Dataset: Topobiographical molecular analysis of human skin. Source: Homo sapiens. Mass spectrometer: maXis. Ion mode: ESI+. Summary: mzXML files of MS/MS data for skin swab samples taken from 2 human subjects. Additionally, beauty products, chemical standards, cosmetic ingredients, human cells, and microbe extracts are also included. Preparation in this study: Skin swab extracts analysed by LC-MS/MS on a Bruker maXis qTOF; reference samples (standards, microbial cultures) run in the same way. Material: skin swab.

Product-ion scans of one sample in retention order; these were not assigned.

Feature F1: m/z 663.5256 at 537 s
main peaks [> 25 %]: 439.2040 / 327.0771 / 383.1394 / 607.3931 / 495.2611 / 440.2061 / 328.0834 / 251.0509. other peaks [≤ 25 %]: 233.1716 / 307.1058 / 384.1396 / 407.2864 / 173.1543 / 272.2050 / 551.3154 / 365.1354 / 185.1242 / 438.2267 / 609.4116 / 108.0855 / 289.2392 / 298.2134 / 313.2001 / 357.7685 / 385.8060 / 542.3804 / 657.8116 / 157.1218 / 302.2049 / 319.2368 / 340.9315 / 645.6506 / 201.1548 / 307.1302 / 405.7832 / 174.1599.

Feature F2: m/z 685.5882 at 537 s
main peaks [> 25 %]: 611.4174 / 611.9234 / 117.0896 / 553.3404 / 682.8349 / 665.4589 / 157.1240 / 676.9962 / 495.2733 / 683.5090 / 665.5084 / 347.2755 / 487.3179 / 465.3714 / 666.4664 / 683.8525 / 608.3926 / 153.0927 / 496.2691 / 571.4348 / 664.4510 / 345.2001 / 541.4224 / 682.0016 / 243.1733 / 481.8864 / 631.9276 / 677.4593 / 681.9030 / 682.5823 / 339.3298 / 679.1956 / 683.6174.

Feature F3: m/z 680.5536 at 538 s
main peaks [> 25 %]: 365.1357 / 663.4542 / 337.1052 / 664.4579 / 366.1391 / 439.2040. other peaks [≤ 25 %]: 383.1397 / 327.0795 / 495.2641 / 338.1078 / 665.4614 / 607.3903 / 440.2069 / 384.1434 / 367.1413 / 496.2681 / 339.1117 / 328.0801 / 307.1118 / 251.0484 / 301.2144 / 115.1117 / 133.1010 / 611.4258 / 157.1225 / 214.1606 / 337.1570 / 608.3958 / 233.1741 / 611.9265.

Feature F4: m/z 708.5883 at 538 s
main peaks [> 25 %]: 365.1349 / 664.4586 / 383.1404 / 439.2034 / 663.4534 / 366.1379. other peaks [≤ 25 %]: 495.2649 / 440.2075 / 327.0763 / 496.2735 / 384.1410 / 607.3890 / 328.0804 / 705.4871 / 307.1089 / 611.4202 / 367.1396 / 608.4000 / 665.4641 / 251.0438 / 270.0053 / 293.0041 / 329.0821 / 441.2096 / 385.1522 / 173.1540 / 175.1375 / 442.2777 / 661.9951 / 174.1637 / 233.0736 / 359.1766 / 453.2115 / 337.1107 / 373.2496 / 696.1351.

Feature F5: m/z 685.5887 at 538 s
main peaks [> 25 %]: 611.9194 / 665.4596 / 666.4587 / 215.1643 / 497.2752 / 553.3394 / 611.4176 / 683.1674 / 664.4521 / 677.5064 / 496.2669 / 683.8638 / 282.2777 / 552.3284 / 609.4013 / 498.2660 / 173.1514 / 682.5615 / 683.5021 / 245.1586 / 440.2062 / 495.2786 / 261.7099 / 550.8921 / 676.9526 / 115.0761 / 243.9398 / 340.9361 / 394.7931 / 415.2296 / 681.8678 / 485.3234 / 677.0001.

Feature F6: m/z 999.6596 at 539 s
main peaks [> 25 %]: 337.1047 / 338.1071. other peaks [≤ 25 %]: 685.4385 / 686.4352 / 339.1118 / 640.4330 / 351.2292 / 198.2050 / 298.7391 / 302.0887 / 337.1945 / 906.7932 / 394.2126 / 610.4281 / 401.2068 / 497.2879 / 611.9200 / 123.0895 / 149.1288 / 335.1823 / 350.2722 / 441.2163 / 872.1074 / 231.2021 / 353.1545 / 611.4114 / 687.4302 / 836.5790 / 872.5947.

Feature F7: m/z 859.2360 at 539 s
main peaks [> 25 %]: 173.1539 / 231.1925 / 117.0890 / 856.6396 / 234.1803 / 517.3863 / 857.6262 / 857.6722 / 175.1270 / 214.1513 / 395.3108 / 115.1151 / 151.9119 / 157.1180 / 298.7363 / 577.4106 / 685.0118 / 278.7255 / 291.2124 / 308.2290 / 207.1659 / 233.1786 / 270.2177 / 837.9655 / 116.1150 / 191.9296 / 283.2546 / 330.2466 / 349.2534 / 452.8534 / 463.3453 / 472.8559 / 737.0264 / 766.5495 / 175.2033 / 365.2611.

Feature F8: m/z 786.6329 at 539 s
main peaks [> 25 %]: 783.5755 / 783.0712 / 784.0767. other peaks [≤ 25 %]: 784.5768 / 173.1525 / 785.0802 / 115.1117 / 429.2840 / 272.1996 / 185.1337 / 775.5641 / 231.1953 / 313.1949.

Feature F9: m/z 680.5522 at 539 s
main peaks [> 25 %]: 365.1366 / 663.4534 / 664.4575 / 337.1039. other peaks [≤ 25 %]: 439.2024 / 383.1405 / 366.1390 / 327.0789 / 338.1086 / 384.1449 / 495.2664 / 440.2085 / 665.4604 / 496.2713 / 367.1449 / 607.3911 / 307.1141 / 441.2108 / 608.3973 / 328.0814 / 339.1111 / 173.1484 / 269.7158 / 157.1235 / 551.3235.

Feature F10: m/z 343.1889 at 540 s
main peaks [> 25 %]: 163.0760 / 105.0327. other peaks [≤ 25 %]: 191.1097 / 307.1828 / 121.0642 / 133.0896 / 139.9113 / 149.0972 / 273.1902 / 341.3610 / 157.9949 / 340.3380 / 341.2664 / 179.1144 / 106.0386 / 164.0799.

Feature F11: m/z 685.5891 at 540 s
main peaks [> 25 %]: 665.4604 / 157.1244 / 337.1070 / 683.9767 / 664.4607 / 495.2540 / 666.4687 / 611.9323 / 609.3947 / 682.8330 / 683.8505 / 365.1375 / 682.5249 / 683.0307 / 677.0098 / 553.3353 / 552.3327 / 677.5104 / 683.4989 / 269.7245 / 115.0764 / 307.2629 / 227.1300 / 609.4510 / 678.0360 / 497.2782 / 498.2739 / 608.4041 / 676.5459 / 683.1627 / 684.0131 / 283.2647 / 295.2580.

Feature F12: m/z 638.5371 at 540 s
main peaks [> 25 %]: 635.9894 / 635.4903 / 636.4927 / 173.1538 / 117.0909. other peaks [≤ 25 %]: 115.1126 / 233.1738 / 627.4765 / 231.1975 / 298.7352 / 174.1553 / 293.2288 / 543.3862 / 637.0009 / 301.2220 / 629.4530 / 395.3687 / 563.3890 / 325.2035 / 269.7137 / 291.2188 / 259.8574 / 342.2406 / 598.9503 / 214.1586 / 299.2439 / 299.7546 / 309.2491 / 366.2840 / 398.9758 / 628.9928.

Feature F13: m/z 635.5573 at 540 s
main peaks [> 25 %]: 627.4765 / 626.9744 / 173.1532 / 627.9793 / 117.0915 / 231.1964 / 175.1333 / 233.1729 / 365.1309 / 633.4682. other peaks [≤ 25 %]: 629.4543 / 347.2844 / 299.2469 / 330.2366 / 289.2251 / 292.2218 / 325.1945 / 629.9538 / 291.2141 / 599.4548 / 115.1115 / 630.4521 / 272.1985 / 157.1200 / 203.1647 / 283.2633 / 269.7163 / 404.0311 / 599.5375.

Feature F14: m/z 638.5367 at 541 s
main peaks [> 25 %]: 635.9913 / 635.4881 / 636.4890 / 636.9937. other peaks [≤ 25 %]: 627.4759 / 173.1526 / 626.9769 / 636.8142 / 629.4521 / 269.7194 / 629.9539 / 175.1328 / 231.1955 / 337.0989 / 627.9763 / 628.4791 / 115.1106 / 117.0915 / 298.7394 / 356.7727 / 233.1747 / 272.1978 / 347.2780 / 330.2374 / 636.1632 / 234.1812 / 241.1995 / 307.2542 / 272.6997 / 301.2206 / 371.2423 / 628.9855.

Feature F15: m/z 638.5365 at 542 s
main peaks [> 25 %]: 635.9897 / 635.4902 / 636.4926 / 173.1536. other peaks [≤ 25 %]: 636.9930 / 627.4749 / 627.9719 / 626.9778 / 629.4570 / 629.9561 / 231.1946 / 117.0923 / 115.1114 / 630.4520 / 636.8203 / 298.7402 / 445.3166 / 309.2247 / 175.1346 / 116.1150 / 243.1757 / 327.7624 / 371.2423 / 386.3029 / 269.7185 / 290.7285 / 311.2160 / 356.7834.

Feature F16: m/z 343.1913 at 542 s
main peaks [> 25 %]: 163.0746 / 105.0330. other peaks [≤ 25 %]: 164.0816 / 325.2329 / 305.2137 / 309.2072 / 341.2175 / 341.2666 / 222.1447 / 301.1461 / 293.1982 / 341.3915 / 261.1089.

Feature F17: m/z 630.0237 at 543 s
main peaks [> 25 %]: 627.4790 / 626.9719 / 627.9798 / 173.1533 / 298.7365 / 233.1735 / 269.7148 / 272.1963 / 117.0925. other peaks [≤ 25 %]: 231.1956 / 289.2355 / 628.4719 / 270.2201 / 327.7615 / 283.2669 / 347.2804 / 301.2179 / 301.7152 / 627.1094 / 243.1724 / 241.1980 / 299.2402 / 175.1304 / 261.1064 / 157.1204 / 115.1134 / 385.7947 / 234.1798 / 174.1527 / 272.6960 / 291.2187 / 427.2947 / 463.3815 / 559.3897.

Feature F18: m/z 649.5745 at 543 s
main peaks [> 25 %]: 337.1044. other peaks [≤ 25 %]: 338.1083 / 646.4515 / 646.9520 / 173.1508 / 647.4646 / 640.9901 / 647.1323 / 641.4969 / 233.1715 / 646.8061 / 646.1287 / 257.2360 / 115.1113 / 339.1130.

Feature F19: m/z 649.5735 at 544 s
main peaks [> 25 %]: 337.1043. other peaks [≤ 25 %]: 646.4553 / 338.1073 / 646.9578 / 647.7805 / 647.4583 / 645.9573 / 173.1528 / 339.1080 / 647.6124 / 365.1378 / 646.6028 / 231.1950 / 284.2636 / 646.1225 / 647.9664 / 255.2330 / 175.1321.

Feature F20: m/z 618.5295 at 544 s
main peaks [> 25 %]: 173.1520 / 231.1956 / 175.1344. other peaks [≤ 25 %]: 117.0907 / 349.2600 / 407.2935 / 289.2376 / 615.4865 / 483.3466 / 523.3826 / 174.1578 / 347.2820 / 561.9124 / 115.1103 / 233.1767 / 291.2145 / 337.1026 / 171.1010 / 447.8979 / 461.7372 / 466.3309 / 115.0769 / 147.1203 / 204.1776 / 224.1641 / 408.2978 / 452.8535 / 474.3569 / 493.8795 / 273.1636.

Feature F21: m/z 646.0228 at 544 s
main peaks [> 25 %]: 337.1034 / 644.1412 / 644.4761 / 173.1523 / 642.4483 / 643.1589 / 231.1976 / 255.2323 / 175.1288 / 637.4291 / 643.4973 / 640.9866 / 641.9466 / 117.0931 / 405.3220 / 283.2673 / 642.8224 / 174.1556 / 636.8168. other peaks [≤ 25 %]: 256.2259 / 289.2358 / 309.2811 / 115.1113 / 637.1388.

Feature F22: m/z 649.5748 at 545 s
main peaks [> 25 %]: 337.1042. other peaks [≤ 25 %]: 646.4541 / 338.1079 / 646.9553 / 647.4587 / 645.9528 / 640.9875 / 641.4901 / 647.7778 / 175.1325 / 115.1095 / 173.1526 / 641.9951 / 645.7789 / 311.2975 / 637.4371 / 647.5643 / 637.9435 / 647.9468 / 255.2362 / 339.1067 / 117.0909.

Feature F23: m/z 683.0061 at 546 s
main peaks [> 25 %]: 365.1350 / 366.1387 / 337.1032 / 338.1096 / 640.4445 / 640.9482. other peaks [≤ 25 %]: 367.1421 / 675.8434 / 641.4418 / 648.9298 / 495.2652 / 658.9033 / 681.1772 / 551.3286 / 663.4510 / 309.2733 / 679.5469 / 193.0051 / 209.0357 / 269.7209 / 514.8506 / 153.0878 / 157.0191 / 311.2905 / 365.8386 / 410.2650 / 417.9887 / 554.8792 / 121.0619 / 227.1357 / 627.4921 / 677.8282.

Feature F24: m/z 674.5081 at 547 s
main peaks [> 25 %]: 365.1361 / 337.1022 / 640.4431 / 640.9465. other peaks [≤ 25 %]: 641.4474 / 283.2596 / 626.9726 / 284.2625 / 513.4351 / 641.9531 / 670.9201 / 674.5005 / 672.4969 / 501.8912 / 671.5516 / 633.4578 / 579.7487 / 536.0600 / 366.1505 / 159.1389 / 175.1268 / 185.1160 / 388.7247 / 647.9208 / 657.9084 / 124.0641 / 655.4242 / 303.0982 / 654.9341 / 656.4406 / 671.8371 / 672.0090 / 327.7616 / 359.2630 / 502.4036 / 672.0793.

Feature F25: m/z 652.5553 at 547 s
main peaks [> 25 %]: 337.1056 / 650.0057 / 649.5052 / 650.5089. other peaks [≤ 25 %]: 338.1087 / 651.0067 / 648.9347 / 173.1505 / 626.9738 / 641.4893 / 649.4329 / 115.1115 / 175.1316 / 649.9368 / 650.4385 / 117.0914 / 298.7390 / 339.1089 / 640.9900 / 627.4813 / 641.9937 / 628.4888 / 337.0593 / 174.1589 / 233.1732.

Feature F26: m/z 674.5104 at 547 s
main peaks [> 25 %]: 365.1360 / 640.4453 / 337.1070 / 640.9475. other peaks [≤ 25 %]: 641.4471 / 641.9503 / 283.2644 / 243.0988 / 655.9186 / 654.9363 / 672.5745 / 284.2720 / 338.1014 / 672.4763 / 231.1959 / 671.5008 / 672.5090 / 646.4138 / 328.9182 / 672.0057 / 671.8837 / 437.8107 / 642.4512 / 617.4420 / 641.3405 / 149.0607 / 205.1590 / 260.1490 / 522.8667 / 327.7617 / 333.1469 / 337.7532 / 377.7764 / 642.9357 / 202.1769 / 618.4609.

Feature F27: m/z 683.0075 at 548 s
main peaks [> 25 %]: 365.1354 / 366.1388 / 640.4451 / 337.1041 / 338.1089. other peaks [≤ 25 %]: 640.9450 / 681.1884 / 641.4413 / 663.4452 / 367.1402 / 641.9448 / 323.2386 / 495.2593 / 679.5781 / 133.0865 / 680.5047 / 623.4003 / 680.4139 / 177.1163 / 339.1120 / 341.2223 / 249.0338 / 278.2476 / 488.3325 / 680.1339 / 283.2708 / 305.2968 / 411.2296 / 627.9656 / 676.1627 / 290.1996 / 340.1214 / 627.8859 / 683.0074.

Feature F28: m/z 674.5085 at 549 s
main peaks [> 25 %]: 365.1352 / 337.1031 / 640.4452 / 640.9467. other peaks [≤ 25 %]: 641.4478 / 283.2635 / 671.4868 / 641.9543 / 670.7503 / 355.1147 / 629.9649 / 342.9358 / 405.3668 / 665.7700 / 672.4915 / 640.4990 / 671.1057 / 226.9500 / 633.9534 / 606.7001 / 648.9587 / 338.1157 / 569.4784 / 615.3300 / 626.9785 / 628.4887 / 239.1656 / 242.1883 / 289.0999 / 335.0656 / 359.1424 / 451.8999 / 485.3843 / 246.1494 / 261.2178.

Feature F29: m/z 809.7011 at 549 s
main peaks [> 25 %]: 365.1321 / 173.1535 / 640.4338 / 640.9424 / 802.1047 / 231.1938 / 233.1732 / 115.1112 / 641.4556 / 231.2259 / 443.9971 / 427.3170 / 806.9413 / 437.2197 / 117.0905 / 181.1019 / 784.8655 / 133.9876 / 415.3625 / 214.1427 / 690.9660 / 175.1339 / 651.4727 / 720.8627 / 722.3367 / 758.1328 / 806.3686 / 174.1486 / 337.0994 / 807.0913 / 807.5456.

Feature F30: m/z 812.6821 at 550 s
main peaks [> 25 %]: 810.1152 / 809.6119 / 810.6132 / 811.1213. other peaks [≤ 25 %]: 365.1372 / 233.1716 / 640.4409 / 115.1157 / 175.1293 / 640.9478 / 504.3525 / 675.4694 / 801.6024 / 810.4037 / 283.2575 / 438.3470 / 117.0873 / 214.1544 / 173.1543 / 371.2390 / 454.3288 / 641.4990 / 809.9437 / 682.9236 / 809.1009 / 243.2009 / 289.1503 / 407.3061 / 253.1954 / 298.7386 / 514.3812 / 524.3947 / 808.5635 / 809.8023 / 255.1956 / 414.8360.
